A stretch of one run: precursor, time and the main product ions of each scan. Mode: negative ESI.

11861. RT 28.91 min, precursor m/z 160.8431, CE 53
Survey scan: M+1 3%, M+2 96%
57.0572: I = 48
85.9866: I = 50
137.2873: I = 64
160.8435: I = 999

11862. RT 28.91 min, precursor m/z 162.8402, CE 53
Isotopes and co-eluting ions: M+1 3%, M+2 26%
50.2423: I = 21
54.5683: I = 19
61.9883: I = 999
63.8708: I = 28
65.3247: I = 24
66.5396: I = 21
72.9586: I = 26
75.1908: I = 24
82.3818: I = 23
97.3607: I = 21
103.1674: I = 24
142.5862: I = 24
150.5241: I = 25
162.8407: I = 494

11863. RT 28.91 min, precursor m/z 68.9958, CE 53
50.9248: I = 734
64.0051: I = 999
65.1674: I = 885

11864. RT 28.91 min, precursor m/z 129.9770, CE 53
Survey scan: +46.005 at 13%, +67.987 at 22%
56.1311: I = 34
61.9883: I = 999
66.7848: I = 36
85.8248: I = 36
103.7654: I = 36

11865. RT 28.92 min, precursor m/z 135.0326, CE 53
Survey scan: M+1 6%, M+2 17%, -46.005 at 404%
65.0146: I = 343
66.0098: I = 148
91.9898: I = 148
92.0263: I = 999
98.8598: I = 144
135.0326: I = 527

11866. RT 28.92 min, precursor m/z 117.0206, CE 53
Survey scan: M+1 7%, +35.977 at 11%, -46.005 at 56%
73.0298: I = 784
91.9917: I = 277
98.8960: I = 201
99.9271: I = 999

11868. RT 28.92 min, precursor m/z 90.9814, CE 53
50.0386: I = 797
65.5846: I = 935
77.6451: I = 999
88.8652: I = 957

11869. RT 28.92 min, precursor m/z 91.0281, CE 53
50.4742: I = 807
62.9860: I = 914
67.7046: I = 999
74.8226: I = 907
85.4226: I = 953

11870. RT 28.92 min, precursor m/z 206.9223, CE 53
61.9883: I = 999
64.6514: I = 113
66.6974: I = 124
116.5945: I = 131
195.0839: I = 121

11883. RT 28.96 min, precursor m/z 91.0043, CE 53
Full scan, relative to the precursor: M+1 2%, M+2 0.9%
65.0339: I = 968
69.7886: I = 999

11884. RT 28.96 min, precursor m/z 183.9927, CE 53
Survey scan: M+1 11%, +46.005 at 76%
68.9958: I = 999
69.9992: I = 454
80.9893: I = 31
91.9903: I = 73
107.9200: I = 40
111.0365: I = 40
112.9870: I = 119
113.9906: I = 194
149.1534: I = 42

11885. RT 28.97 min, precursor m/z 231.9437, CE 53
60.9553: I = 17
61.9884: I = 999
68.1005: I = 15
91.9918: I = 47
99.9268: I = 83
107.8905: I = 17
146.9674: I = 39

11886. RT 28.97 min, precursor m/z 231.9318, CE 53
51.0118: I = 16
61.9884: I = 999
91.9918: I = 60
99.9267: I = 100
118.9732: I = 17
146.9673: I = 55
227.1548: I = 21

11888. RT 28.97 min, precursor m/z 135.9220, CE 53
61.9883: I = 999
80.7980: I = 94
86.7166: I = 95
108.3362: I = 103

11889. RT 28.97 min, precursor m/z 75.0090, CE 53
54.4133: I = 205
55.2050: I = 190
62.6334: I = 254
69.6445: I = 220
75.0091: I = 999

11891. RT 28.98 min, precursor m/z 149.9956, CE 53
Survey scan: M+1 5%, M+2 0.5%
55.8724: I = 703
85.9479: I = 792
101.6076: I = 807
111.0945: I = 999

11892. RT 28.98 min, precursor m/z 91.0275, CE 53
53.0583: I = 934
57.7057: I = 825
71.3038: I = 910
72.9935: I = 999

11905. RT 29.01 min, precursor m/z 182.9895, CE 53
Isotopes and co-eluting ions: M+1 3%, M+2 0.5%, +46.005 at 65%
68.9959: I = 999
112.9871: I = 272

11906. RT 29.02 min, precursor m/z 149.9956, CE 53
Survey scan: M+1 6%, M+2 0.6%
65.9417: I = 297
73.9871: I = 278
106.0057: I = 999
119.1119: I = 314
149.9958: I = 798

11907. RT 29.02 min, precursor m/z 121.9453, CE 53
50.7293: I = 20
53.6896: I = 19
61.9884: I = 999
87.7479: I = 25
91.9931: I = 36

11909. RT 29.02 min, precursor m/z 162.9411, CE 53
53.9104: I = 20
54.3882: I = 22
57.6395: I = 23
61.9884: I = 999

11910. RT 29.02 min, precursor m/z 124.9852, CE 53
51.6225: I = 26
61.9883: I = 999
83.9482: I = 36
86.7257: I = 32
115.2514: I = 34

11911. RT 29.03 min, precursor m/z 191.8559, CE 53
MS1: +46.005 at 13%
61.9882: I = 999
91.9950: I = 133
140.0693: I = 127
145.8639: I = 430
163.8740: I = 156

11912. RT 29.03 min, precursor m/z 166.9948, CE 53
58.9336: I = 187
68.9959: I = 999
78.8807: I = 208
119.1445: I = 213
129.9851: I = 187

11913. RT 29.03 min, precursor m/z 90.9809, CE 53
60.1473: I = 999
63.1111: I = 977
73.9495: I = 945
81.8025: I = 776
87.2113: I = 820

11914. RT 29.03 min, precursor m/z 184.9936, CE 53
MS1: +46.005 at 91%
50.3506: I = 240
51.3734: I = 248
52.9125: I = 224
56.4016: I = 243
60.5057: I = 242
61.2673: I = 243
67.3325: I = 291
68.9959: I = 999
91.9895: I = 383
103.6250: I = 310
114.5843: I = 277
128.7793: I = 302
146.7015: I = 306

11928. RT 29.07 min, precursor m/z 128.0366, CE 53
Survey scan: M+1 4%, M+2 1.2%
95.9641: I = 89
121.8352: I = 89
124.9741: I = 122
128.0370: I = 999

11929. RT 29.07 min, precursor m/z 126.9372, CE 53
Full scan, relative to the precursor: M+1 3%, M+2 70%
52.0980: I = 119
63.1398: I = 102
78.9689: I = 102
82.9465: I = 999
99.4262: I = 117
104.5674: I = 107

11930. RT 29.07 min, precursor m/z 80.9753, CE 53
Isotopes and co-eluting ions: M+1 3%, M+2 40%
53.6206: I = 739
56.8637: I = 856
57.4978: I = 716
57.6797: I = 900
62.3001: I = 830
78.7512: I = 999

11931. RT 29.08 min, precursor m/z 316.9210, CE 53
61.9884: I = 999
91.9908: I = 108
121.8315: I = 70
199.9935: I = 58

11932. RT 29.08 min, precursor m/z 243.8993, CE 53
56.6189: I = 73
61.9883: I = 999
86.7103: I = 63
152.4362: I = 85
229.6305: I = 68

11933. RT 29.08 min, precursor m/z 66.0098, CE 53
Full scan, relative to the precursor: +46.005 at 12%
51.1101: I = 15
66.0098: I = 999

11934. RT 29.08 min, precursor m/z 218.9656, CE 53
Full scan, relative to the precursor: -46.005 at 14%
61.9883: I = 999
68.9958: I = 634
91.9901: I = 282
154.9484: I = 234
158.9264: I = 191

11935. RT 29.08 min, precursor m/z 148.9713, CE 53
61.9884: I = 999
63.9926: I = 901
91.9926: I = 352
135.0520: I = 260

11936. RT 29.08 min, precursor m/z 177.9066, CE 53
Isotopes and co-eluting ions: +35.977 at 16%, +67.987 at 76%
61.9883: I = 999
63.0936: I = 112
108.5473: I = 133
121.8196: I = 117
151.7693: I = 150

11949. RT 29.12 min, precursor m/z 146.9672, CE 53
61.9883: I = 999

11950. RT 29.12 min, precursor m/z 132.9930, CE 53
68.9959: I = 999
71.0140: I = 243
72.9935: I = 95
115.0050: I = 230

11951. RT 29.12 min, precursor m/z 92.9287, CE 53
57.9403: I = 238
64.0067: I = 303
65.0146: I = 763
74.9184: I = 228
88.1080: I = 239
92.9288: I = 999

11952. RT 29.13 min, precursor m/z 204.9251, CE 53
61.9883: I = 999
70.3328: I = 35
114.2868: I = 43
134.9626: I = 40

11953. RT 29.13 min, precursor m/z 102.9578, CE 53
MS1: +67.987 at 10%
53.8606: I = 303
57.2521: I = 259
59.0136: I = 345
60.0374: I = 284
61.9883: I = 999
78.7615: I = 386
78.8035: I = 324
89.8227: I = 346

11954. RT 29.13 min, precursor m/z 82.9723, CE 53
54.4304: I = 839
61.2089: I = 993
71.4907: I = 999

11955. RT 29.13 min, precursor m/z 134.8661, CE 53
51.0485: I = 103
65.0145: I = 266
66.0099: I = 141
68.0338: I = 104
72.0309: I = 119
76.9369: I = 125
91.9917: I = 243
92.0261: I = 822
134.8665: I = 999

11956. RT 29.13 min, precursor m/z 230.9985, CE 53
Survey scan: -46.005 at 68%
61.9884: I = 99
68.9959: I = 999
91.9899: I = 166
99.0857: I = 134
133.9673: I = 120

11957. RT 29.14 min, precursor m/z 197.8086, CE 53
61.9885: I = 999
64.0213: I = 212
68.9960: I = 242
162.8413: I = 303
167.8872: I = 251
197.8099: I = 234

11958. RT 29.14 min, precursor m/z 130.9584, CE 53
59.3123: I = 766
67.1018: I = 766
75.8096: I = 939
91.9939: I = 970
98.2187: I = 999

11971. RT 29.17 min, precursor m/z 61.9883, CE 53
61.9884: I = 999

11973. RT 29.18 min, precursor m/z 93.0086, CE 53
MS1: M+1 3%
63.0315: I = 283
64.0065: I = 400
65.0146: I = 879
65.9985: I = 423
93.0104: I = 999

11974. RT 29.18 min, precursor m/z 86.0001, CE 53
54.8643: I = 65
55.0680: I = 59
71.2663: I = 67
79.4773: I = 67
86.0002: I = 999

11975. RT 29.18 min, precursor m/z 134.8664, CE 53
65.0146: I = 398
90.1035: I = 117
91.9909: I = 175
92.0263: I = 757
134.8670: I = 999

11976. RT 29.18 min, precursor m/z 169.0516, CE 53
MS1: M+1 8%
50.6973: I = 523
56.3796: I = 466
69.5204: I = 679
83.0145: I = 999
127.0403: I = 550
169.0510: I = 850

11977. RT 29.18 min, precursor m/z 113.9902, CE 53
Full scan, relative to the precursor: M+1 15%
62.0592: I = 493
68.9958: I = 999
69.9992: I = 856
78.0307: I = 505
91.9913: I = 992

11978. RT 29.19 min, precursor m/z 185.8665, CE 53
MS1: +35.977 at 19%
61.9883: I = 999
71.9037: I = 353
91.9924: I = 659
97.0197: I = 335
126.1384: I = 327
126.9528: I = 361
139.8739: I = 381
157.8842: I = 460

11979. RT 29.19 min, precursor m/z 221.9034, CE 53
59.0511: I = 358
79.0408: I = 415
91.9927: I = 999
99.9270: I = 974
118.9014: I = 568
130.9366: I = 515

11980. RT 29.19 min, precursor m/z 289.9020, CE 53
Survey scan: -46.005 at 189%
61.9883: I = 999
91.9907: I = 335
92.9385: I = 104
103.9882: I = 106
127.1632: I = 122
198.8583: I = 137
203.8714: I = 112

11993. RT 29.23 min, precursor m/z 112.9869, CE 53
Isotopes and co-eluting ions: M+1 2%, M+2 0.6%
68.9959: I = 999
112.9874: I = 36

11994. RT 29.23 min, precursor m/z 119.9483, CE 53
61.9883: I = 999

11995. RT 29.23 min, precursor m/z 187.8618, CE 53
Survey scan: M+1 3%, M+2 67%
61.9883: I = 999
79.9729: I = 25
91.9887: I = 31
91.9933: I = 35
141.8696: I = 580
159.8802: I = 374
187.8621: I = 49

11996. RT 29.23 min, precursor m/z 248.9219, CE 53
59.0254: I = 101
61.9882: I = 290
91.9907: I = 280
99.9270: I = 999

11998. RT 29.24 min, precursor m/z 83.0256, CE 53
69.6428: I = 130
83.0255: I = 999

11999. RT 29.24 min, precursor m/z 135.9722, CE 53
56.0460: I = 83
58.8203: I = 81
61.9883: I = 999
135.9722: I = 247

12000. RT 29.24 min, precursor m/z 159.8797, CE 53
61.9151: I = 232
61.9883: I = 999
91.9889: I = 434
91.9938: I = 280

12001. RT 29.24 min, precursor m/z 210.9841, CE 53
68.9958: I = 810
91.9893: I = 987
116.1063: I = 999
118.0231: I = 859

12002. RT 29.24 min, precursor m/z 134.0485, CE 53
56.9635: I = 512
64.7772: I = 499
65.5575: I = 691
124.7324: I = 581
134.0487: I = 999

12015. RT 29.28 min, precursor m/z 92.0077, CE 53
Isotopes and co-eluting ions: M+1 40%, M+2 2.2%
51.6696: I = 746
59.8516: I = 802
62.7138: I = 884
66.5601: I = 816
73.3888: I = 999
78.3942: I = 795

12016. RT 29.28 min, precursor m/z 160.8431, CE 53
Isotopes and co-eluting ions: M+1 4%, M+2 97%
59.0074: I = 79
91.9916: I = 73
141.9550: I = 77
156.9304: I = 76
160.8435: I = 999

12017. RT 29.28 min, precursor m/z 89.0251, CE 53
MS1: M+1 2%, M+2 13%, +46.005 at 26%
50.3951: I = 41
51.4711: I = 41
52.9800: I = 47
68.7635: I = 57
89.0251: I = 999

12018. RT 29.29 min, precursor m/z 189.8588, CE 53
58.0441: I = 34
61.9883: I = 999
75.9828: I = 34
91.9888: I = 49
91.9937: I = 45
109.8557: I = 39
127.9514: I = 35
143.8666: I = 497
161.8771: I = 334
189.8598: I = 43

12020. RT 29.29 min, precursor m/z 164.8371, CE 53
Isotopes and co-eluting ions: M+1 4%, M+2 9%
50.9225: I = 225
61.9883: I = 676
91.9930: I = 261
108.9333: I = 260
164.8381: I = 999

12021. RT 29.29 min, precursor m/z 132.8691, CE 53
68.9959: I = 999
71.0144: I = 105
91.9910: I = 98
112.9875: I = 126
115.0052: I = 145
132.8693: I = 705

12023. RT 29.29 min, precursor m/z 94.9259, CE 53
50.6729: I = 217
50.9815: I = 236
51.2505: I = 321
68.6371: I = 245
94.9264: I = 999

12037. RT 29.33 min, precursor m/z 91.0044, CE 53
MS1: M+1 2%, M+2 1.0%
53.2511: I = 977
67.9253: I = 869
81.7332: I = 999

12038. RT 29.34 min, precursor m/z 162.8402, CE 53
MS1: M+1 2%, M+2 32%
55.0059: I = 22
61.0321: I = 22
61.9883: I = 999
77.9105: I = 20
85.9436: I = 25
130.1161: I = 22
162.8407: I = 270

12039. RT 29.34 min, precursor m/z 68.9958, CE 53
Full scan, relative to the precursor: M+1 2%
50.8694: I = 919
56.8702: I = 999

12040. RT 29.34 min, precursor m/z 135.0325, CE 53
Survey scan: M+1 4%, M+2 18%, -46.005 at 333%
56.0377: I = 146
65.0149: I = 563
83.9491: I = 176
87.0107: I = 196
89.0255: I = 200
91.9925: I = 214
92.0263: I = 999
135.0331: I = 674

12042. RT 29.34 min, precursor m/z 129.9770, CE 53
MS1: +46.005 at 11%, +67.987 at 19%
50.0116: I = 41
58.3739: I = 39
61.9883: I = 999
65.4556: I = 52
71.3503: I = 43

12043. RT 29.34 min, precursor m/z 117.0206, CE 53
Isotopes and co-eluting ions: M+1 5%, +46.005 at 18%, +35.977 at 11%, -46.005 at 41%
57.0784: I = 121
73.0297: I = 999
91.9904: I = 287
99.9269: I = 788

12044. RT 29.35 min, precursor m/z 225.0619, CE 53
60.9276: I = 504
61.9885: I = 999
85.9100: I = 519
89.9808: I = 733

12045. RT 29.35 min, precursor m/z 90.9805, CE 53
53.7305: I = 925
65.8967: I = 823
66.7609: I = 857
86.9335: I = 999

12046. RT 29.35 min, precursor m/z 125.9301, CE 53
51.1222: I = 586
56.3462: I = 699
57.8307: I = 702
60.5138: I = 669
64.1140: I = 848
64.4221: I = 776
91.9924: I = 999

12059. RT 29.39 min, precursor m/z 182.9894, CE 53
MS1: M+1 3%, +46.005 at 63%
68.9958: I = 999
112.9872: I = 262

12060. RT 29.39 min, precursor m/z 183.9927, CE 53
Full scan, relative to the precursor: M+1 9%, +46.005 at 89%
68.9958: I = 999
69.9992: I = 590
91.9909: I = 72
112.9872: I = 95
113.9903: I = 198

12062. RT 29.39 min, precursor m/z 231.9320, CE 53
61.9883: I = 999
91.9915: I = 52
99.9273: I = 71
127.9101: I = 21
132.0003: I = 23
146.9672: I = 30
209.0714: I = 24

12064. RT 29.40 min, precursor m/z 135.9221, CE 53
58.8312: I = 66
61.9883: I = 999
69.5156: I = 62
75.2976: I = 67
91.9930: I = 74

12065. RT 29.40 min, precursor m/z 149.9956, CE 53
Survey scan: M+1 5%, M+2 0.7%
51.3914: I = 810
55.6242: I = 999
64.8120: I = 966
87.5226: I = 902
91.9924: I = 999
117.2429: I = 869

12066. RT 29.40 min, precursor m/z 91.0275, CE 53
53.9788: I = 798
68.5088: I = 999

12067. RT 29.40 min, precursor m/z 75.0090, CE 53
62.3374: I = 183
75.0090: I = 999

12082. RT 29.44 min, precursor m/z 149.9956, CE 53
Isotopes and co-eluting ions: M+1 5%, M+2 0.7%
51.2841: I = 248
52.4778: I = 225
55.1732: I = 199
58.7747: I = 264
68.5644: I = 222
73.4391: I = 241
83.9273: I = 258
89.4875: I = 250
106.0061: I = 624
106.6014: I = 308
123.7310: I = 263
136.7331: I = 251
149.9962: I = 999

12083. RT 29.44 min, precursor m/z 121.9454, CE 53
60.8082: I = 23
61.9884: I = 999
63.9929: I = 24
76.1286: I = 29
91.9915: I = 23
116.5807: I = 23

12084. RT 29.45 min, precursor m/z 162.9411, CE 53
61.9884: I = 999
87.8623: I = 25
91.9897: I = 25
132.1775: I = 24
135.9963: I = 23

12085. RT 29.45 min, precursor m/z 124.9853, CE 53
55.9507: I = 30
61.9883: I = 999
80.8893: I = 35
91.9933: I = 50

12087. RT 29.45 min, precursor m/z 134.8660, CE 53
65.0146: I = 379
85.1022: I = 116
92.0263: I = 717
134.8668: I = 999

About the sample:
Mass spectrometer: Thermo Q Exactive Orbitrap
Run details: run type: blank
Title: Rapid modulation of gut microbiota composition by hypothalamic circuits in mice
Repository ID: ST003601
